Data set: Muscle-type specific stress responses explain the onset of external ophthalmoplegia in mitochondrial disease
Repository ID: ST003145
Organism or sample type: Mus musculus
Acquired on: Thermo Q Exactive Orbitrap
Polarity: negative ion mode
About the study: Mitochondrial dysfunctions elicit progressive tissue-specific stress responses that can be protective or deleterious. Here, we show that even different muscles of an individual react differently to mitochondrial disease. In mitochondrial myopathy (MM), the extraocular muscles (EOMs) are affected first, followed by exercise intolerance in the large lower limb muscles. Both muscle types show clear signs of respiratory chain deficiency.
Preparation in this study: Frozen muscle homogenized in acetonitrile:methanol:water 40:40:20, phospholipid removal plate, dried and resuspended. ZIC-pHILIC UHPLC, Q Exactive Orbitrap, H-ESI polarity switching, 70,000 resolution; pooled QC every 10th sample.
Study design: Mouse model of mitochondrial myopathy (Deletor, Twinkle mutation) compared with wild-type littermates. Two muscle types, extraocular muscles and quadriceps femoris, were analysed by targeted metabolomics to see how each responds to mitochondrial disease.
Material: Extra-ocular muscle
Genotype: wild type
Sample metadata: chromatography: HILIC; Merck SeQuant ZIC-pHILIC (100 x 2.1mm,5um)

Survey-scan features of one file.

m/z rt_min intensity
94.993 20.28 7.3e5
101.025 20.30 1.9e5
102.056 20.32 3.0e5
134.961 20.40 3.6e5
120.972 20.48 2.8e5
148.962 20.52 3.0e5
60.988 20.54 1.3e6
61.999 20.56 2.3e5
60.998 20.58 1.6e6
115.040 20.58 3.5e5
168.961 20.66 2.6e5
135.045 20.66 2.2e5
227.202 20.66 2.2e5
152.927 20.66 1.9e5
239.140 20.70 1.6e5
59.014 20.72 1.5e6
87.045 20.72 2.2e5
90.972 20.74 1.3e6
59.997 20.76 2.2e5
129.092 20.76 2.0e5
74.994 20.78 7.7e5
75.009 20.80 2.6e5
102.056 20.82 2.8e5
61.019 20.90 1.9e5
60.988 20.94 1.6e6
156.943 20.94 2.5e5
60.968 20.96 2.2e5
61.012 21.00 2.8e5
116.072 21.06 3.6e5
101.025 21.10 2.6e5
91.648 21.12 1.8e5
59.985 21.14 3.4e5
102.056 21.18 2.6e5
91.040 21.24 5.5e5
116.960 21.24 2.2e5
91.649 21.26 1.8e5
199.170 21.30 3.2e5
116.072 21.32 2.9e5
60.988 21.34 2.5e6
60.998 21.36 2.0e6
115.040 21.36 2.1e5
165.041 21.38 2.4e5
227.201 21.40 3.0e5
59.985 21.46 3.6e5
205.160 21.46 3.2e5
87.045 21.54 2.3e5
116.072 21.56 2.7e5
61.988 21.58 2.0e6
102.056 21.58 3.3e5
91.022 21.60 2.6e6
171.139 21.64 2.2e5
75.009 21.64 1.8e5
129.092 21.70 2.4e5
165.041 21.72 3.5e5
61.007 21.74 1.2e6
86.025 21.74 3.0e5
59.996 21.74 2.9e5
191.020 21.76 2.1e5
157.123 21.80 7.4e5
227.201 21.80 2.4e5
239.060 21.80 1.9e5
94.993 21.84 3.3e5
75.009 21.86 2.0e5
60.995 21.88 4.7e6
60.987 21.88 1.2e6
213.078 21.88 4.1e5
72.009 21.90 2.2e5
61.006 21.92 5.6e6
129.092 21.92 2.9e5
98.949 21.94 1.1e6
100.946 21.94 3.9e5
60.997 21.96 1.5e6
60.980 21.98 5.3e6
239.059 21.98 3.2e5
61.006 22.04 4.0e6
87.045 22.04 3.2e5
135.945 22.08 3.6e5
116.072 22.08 3.1e5
102.056 22.10 2.0e5
59.014 22.12 2.1e6
112.052 22.20 1.2e6
101.025 22.24 2.6e5
59.997 22.26 4.1e5
60.997 22.32 1.9e6
165.041 22.34 2.4e5
61.056 22.38 3.2e5
129.092 22.38 2.4e5
60.988 22.40 1.6e6
169.098 22.40 3.3e5
117.019 22.40 1.8e5
171.139 22.44 2.7e5
91.649 22.48 2.0e5
154.087 22.48 1.8e5
89.025 22.50 4.5e6
72.009 22.52 2.9e5
117.020 22.56 3.2e5
135.945 22.56 3.2e5
102.056 22.58 3.0e5
60.996 22.60 2.2e6
96.970 22.62 3.1e5
89.025 22.64 4.7e6
233.155 22.68 2.8e5
62.998 22.68 2.7e5
129.092 22.72 2.1e5
101.025 22.76 2.2e5
60.998 22.78 1.6e6
86.025 22.78 2.6e5
165.041 22.82 2.3e5
115.040 22.94 2.4e5
90.028 22.98 2.0e5
154.087 23.06 2.7e5
205.160 23.06 2.0e5
96.970 23.10 2.2e5
101.025 23.12 2.2e5
91.648 23.12 1.9e5
213.078 23.14 3.9e5
62.013 23.18 3.7e5
171.139 23.26 3.2e5
265.148 23.32 3.1e5
121.041 23.34 3.0e5
239.140 23.38 2.1e5
73.030 23.42 2.9e5
60.998 23.44 1.9e6
60.988 23.46 1.6e6
115.040 23.46 2.9e5
91.649 23.46 1.9e5
265.148 23.48 2.9e5
96.970 23.50 2.1e5
61.006 23.68 3.9e6
116.072 23.70 3.6e5
96.970 23.70 2.7e5
60.998 23.76 1.5e6
60.988 23.78 1.6e6
60.981 23.80 5.4e6
